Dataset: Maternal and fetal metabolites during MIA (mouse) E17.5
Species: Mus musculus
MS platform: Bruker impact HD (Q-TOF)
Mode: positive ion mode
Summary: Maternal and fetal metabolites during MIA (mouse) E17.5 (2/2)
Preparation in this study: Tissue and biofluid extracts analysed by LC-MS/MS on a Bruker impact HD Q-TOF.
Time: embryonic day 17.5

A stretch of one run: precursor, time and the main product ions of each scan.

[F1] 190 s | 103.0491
ProductMz: 75.010 79.017 88.023 97.028 98.029 100.033
intensity: 3 76 100 77 7 5

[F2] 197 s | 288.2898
ProductMz: 106.083 123.117 125.036 127.064 133.005 146.992 149.011 159.005 174.916 183.150 186.949 256.079 271.185 288.293
intensity: 20 10 13 14 9 10 12 10 14 15 14 12 8 100

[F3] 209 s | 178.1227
ProductMz: 83.048 84.955 101.000 113.035 113.965 119.043 149.017 150.020 152.024 160.010 167.022 168.018 172.984 178.121
intensity: 11 12 10 17 14 14 24 13 8 7 18 9 11 100

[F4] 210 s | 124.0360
ProductMz: 79.015 98.975 124.039
intensity: 7 17 100

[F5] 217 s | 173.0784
ProductMz: 131.918 132.003 149.938 150.012 163.050 167.944 173.078
intensity: 5 5 5 23 6 8 100

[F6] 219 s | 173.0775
ProductMz: 122.020 124.953 131.925 149.944 150.016 154.962 159.002 167.954 173.077
intensity: 8 5 6 4 11 5 4 7 100

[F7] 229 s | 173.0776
ProductMz: 131.927 150.015 167.951 169.018 170.942 173.077
intensity: 12 26 19 12 7 100

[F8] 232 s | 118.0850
ProductMz: 90.902 104.016 113.023 116.002 118.084
intensity: 7 9 8 7 100

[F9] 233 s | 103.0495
ProductMz: 79.020 79.108 87.979 88.023 93.980 97.028 100.035
intensity: 33 5 11 100 8 89 8

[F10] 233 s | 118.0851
ProductMz: 105.517 106.538 116.021 118.086
intensity: 10 12 9 100

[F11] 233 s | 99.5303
ProductMz: 87.003 90.951 96.010 98.015
intensity: 100 68 32 35

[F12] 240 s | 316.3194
ProductMz: 125.031 136.929 144.100 158.115 158.933 203.115 212.203 254.981 266.974 274.008 274.974 277.037 298.312 316.317
intensity: 9 8 9 9 9 14 10 7 10 9 7 12 9 100

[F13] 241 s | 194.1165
ProductMz: 83.022 84.045 87.042 107.068 112.975 128.028 133.079 135.049 140.995 150.931 151.983 167.017 168.011 194.115
intensity: 4 8 9 17 8 8 8 12 9 5 7 7 8 100

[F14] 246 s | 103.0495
ProductMz: 79.017 88.022 88.064 96.999 97.028 100.007 100.034 103.052
intensity: 45 94 7 20 100 12 24 26

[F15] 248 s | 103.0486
ProductMz: 79.018 88.024 89.016 91.000 97.027
intensity: 36 94 7 8 100

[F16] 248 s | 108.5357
ProductMz: 87.004 95.011 99.996 100.010 105.014
intensity: 79 97 56 88 100

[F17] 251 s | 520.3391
ProductMz: 93.895 104.105 121.103 166.063 184.071 214.906 337.271 338.285 338.928 423.120 478.042 502.331 513.135 520.334
intensity: 8 32 6 7 67 6 7 6 6 6 6 10 6 100

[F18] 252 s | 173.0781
ProductMz: 119.152 122.019 130.014 131.031 131.929 132.885 140.032 149.938 150.019 153.032 162.008 162.079 167.953 173.078
intensity: 9 3 5 7 10 3 5 11 7 5 4 4 13 100

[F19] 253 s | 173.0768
ProductMz: 104.006 130.998 131.062 132.002 140.031 149.940 150.014 151.939 167.954 168.928 173.078
intensity: 4 6 7 7 6 8 22 11 5 3 100

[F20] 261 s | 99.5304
ProductMz: 87.003 90.948 96.007
intensity: 100 17 23

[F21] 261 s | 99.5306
ProductMz: 87.003 96.017
intensity: 100 54

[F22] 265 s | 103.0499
ProductMz: 79.018 88.022 97.028
intensity: 67 100 58

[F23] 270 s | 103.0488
ProductMz: 79.017 82.020 84.952 88.023 89.881 97.028 100.040 103.048
intensity: 30 5 4 100 7 92 6 3

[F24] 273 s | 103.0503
ProductMz: 79.017 84.958 87.993 88.022 91.027 97.027 98.026 103.049
intensity: 27 3 9 100 5 17 6 9

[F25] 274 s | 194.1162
ProductMz: 80.938 83.021 133.963 135.044 170.065 170.958 177.020 191.125 194.116
intensity: 6 6 12 21 10 11 13 5 100

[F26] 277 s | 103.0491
ProductMz: 78.996 79.014 84.957 88.023 90.018 97.027 100.030
intensity: 15 25 12 100 11 56 10

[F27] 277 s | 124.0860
ProductMz: 91.030 100.026 109.035 109.941 124.087
intensity: 9 7 7 8 100

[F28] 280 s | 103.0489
ProductMz: 79.017 87.925 88.022 89.006 97.028 100.034 101.029 103.047
intensity: 38 7 83 3 100 14 6 4

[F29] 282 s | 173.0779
ProductMz: 89.940 113.963 131.032 131.925 148.976 149.935 150.014 153.964 171.065 173.077
intensity: 5 4 20 5 6 19 4 8 5 100

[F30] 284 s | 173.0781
ProductMz: 130.053 130.994 131.924 132.006 133.932 149.939 150.013 152.161 167.942 173.078
intensity: 6 6 7 7 9 12 29 9 13 100

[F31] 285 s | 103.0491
ProductMz: 79.017 87.997 88.022 88.079 91.027 97.028 100.032 103.048
intensity: 49 6 87 4 6 100 23 6

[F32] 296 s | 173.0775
ProductMz: 127.105 130.045 131.005 131.930 131.999 137.920 149.940 150.011 173.079
intensity: 3 7 7 5 4 5 21 18 100

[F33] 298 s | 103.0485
ProductMz: 78.915 79.018 88.022 97.028 97.993 100.030
intensity: 8 30 100 48 5 14

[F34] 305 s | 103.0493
ProductMz: 79.019 88.020 89.021 97.028 97.108 98.915 100.031
intensity: 57 86 11 100 5 5 56

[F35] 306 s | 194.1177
ProductMz: 81.031 89.059 98.984 129.021 131.004 135.046 138.906 140.020 151.940 164.977 168.942 175.002 194.115
intensity: 8 8 9 7 11 15 7 7 6 9 4 7 100

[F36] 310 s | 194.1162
ProductMz: 89.056 110.979 135.040 153.076 153.939 161.011 167.145 176.082 177.151 188.961 194.120
intensity: 16 11 5 12 10 4 5 6 7 12 100

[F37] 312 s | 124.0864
ProductMz: 99.934 100.942 102.972 113.965 115.967 124.085
intensity: 5 6 6 12 6 100

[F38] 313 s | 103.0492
ProductMz: 79.017 88.022 88.112 89.016 91.020 97.027 100.033 103.050
intensity: 32 100 7 6 7 93 5 11

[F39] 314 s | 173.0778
ProductMz: 109.100 130.063 131.932 131.957 132.887 149.909 149.933 150.012 153.935 173.078
intensity: 3 9 7 9 12 7 6 15 4 100

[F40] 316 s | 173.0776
ProductMz: 90.903 131.028 131.926 132.001 132.890 132.984 140.960 143.992 149.940 150.009 169.948 171.099 173.078
intensity: 5 7 11 6 6 6 9 9 18 8 5 7 100

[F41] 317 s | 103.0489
ProductMz: 79.016 88.022 89.020 97.027 100.029 103.050
intensity: 42 100 4 54 9 11

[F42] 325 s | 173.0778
ProductMz: 84.958 131.928 140.029 146.995 149.938 150.012 167.934 173.076
intensity: 8 4 11 8 10 10 8 100

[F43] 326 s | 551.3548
ProductMz: 243.865 265.958 270.053 287.040 301.996 342.907 350.891 379.656 404.240 426.805 487.051 502.109 534.284 551.355
intensity: 15 12 12 12 11 10 10 10 10 12 15 10 13 100

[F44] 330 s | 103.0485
ProductMz: 85.179 88.023 90.526 97.026 99.530
intensity: 4 100 14 60 63

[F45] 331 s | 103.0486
ProductMz: 79.018 88.022 89.020 97.027 100.033
intensity: 35 100 7 66 21

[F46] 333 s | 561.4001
ProductMz: 248.133 278.825 310.080 318.932 337.008 372.920 377.003 413.959 429.888 436.687 532.667 558.957 559.407 561.396
intensity: 8 9 8 8 8 8 8 8 8 8 8 12 11 100

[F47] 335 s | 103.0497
ProductMz: 79.018 88.022 97.027 98.028 100.032 103.052
intensity: 31 97 100 7 15 7

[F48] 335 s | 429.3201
ProductMz: 125.021 129.036 189.011 280.841 294.869 302.849 303.012 335.777 336.960 344.270 385.966 397.868 427.300 429.317
intensity: 8 8 7 7 9 14 7 7 7 7 10 7 7 100

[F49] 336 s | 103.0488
ProductMz: 79.018 84.957 88.023 91.026 97.027 100.027 103.052
intensity: 7 6 100 7 57 5 18

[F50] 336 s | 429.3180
ProductMz: 82.944 201.128 210.968 228.942 242.136 246.855 255.952 272.935 280.966 299.921 357.885 361.439 392.808 429.320
intensity: 7 6 10 8 6 7 8 8 9 7 8 8 6 100

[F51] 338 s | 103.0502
ProductMz: 79.018 88.023 89.021 97.028 100.033 101.089 103.051
intensity: 22 100 6 42 7 5 10

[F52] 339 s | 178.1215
ProductMz: 94.907 119.034 119.055 135.926 159.006 178.120
intensity: 10 9 7 6 15 100

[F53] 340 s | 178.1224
ProductMz: 76.020 97.993 116.998 119.047 131.003 136.085 149.016 149.048 155.978 158.959 159.965 165.992 167.025 178.119
intensity: 8 8 11 24 7 7 5 11 11 7 15 11 17 100

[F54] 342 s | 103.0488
ProductMz: 79.015 86.019 88.022 97.028 100.032 101.071
intensity: 27 6 100 71 2 5

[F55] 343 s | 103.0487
ProductMz: 79.016 84.957 85.028 88.024 91.025 97.027 98.030 103.052
intensity: 31 9 7 100 8 63 8 12

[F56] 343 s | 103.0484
ProductMz: 79.018 88.022 97.029 100.029 103.048
intensity: 71 100 56 12 29

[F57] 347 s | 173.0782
ProductMz: 130.060 130.942 131.928 132.891 132.959 133.972 149.939 151.943 155.969 161.039 168.919 173.077
intensity: 13 5 19 5 6 6 5 7 6 11 8 100

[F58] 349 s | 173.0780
ProductMz: 130.060 131.929 131.996 148.937 149.011 149.042 149.991 150.013 167.949 173.078
intensity: 27 20 11 6 9 7 8 15 10 100

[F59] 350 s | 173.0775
ProductMz: 91.902 122.015 130.062 133.009 133.933 149.941 154.934 167.943 170.017 173.077
intensity: 4 5 7 9 5 9 7 11 10 100

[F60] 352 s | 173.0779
ProductMz: 86.092 130.055 131.057 131.927 144.003 148.980 149.941 150.011 150.899 150.943 155.034 155.138 173.078
intensity: 10 6 8 9 11 9 7 5 7 11 10 11 100
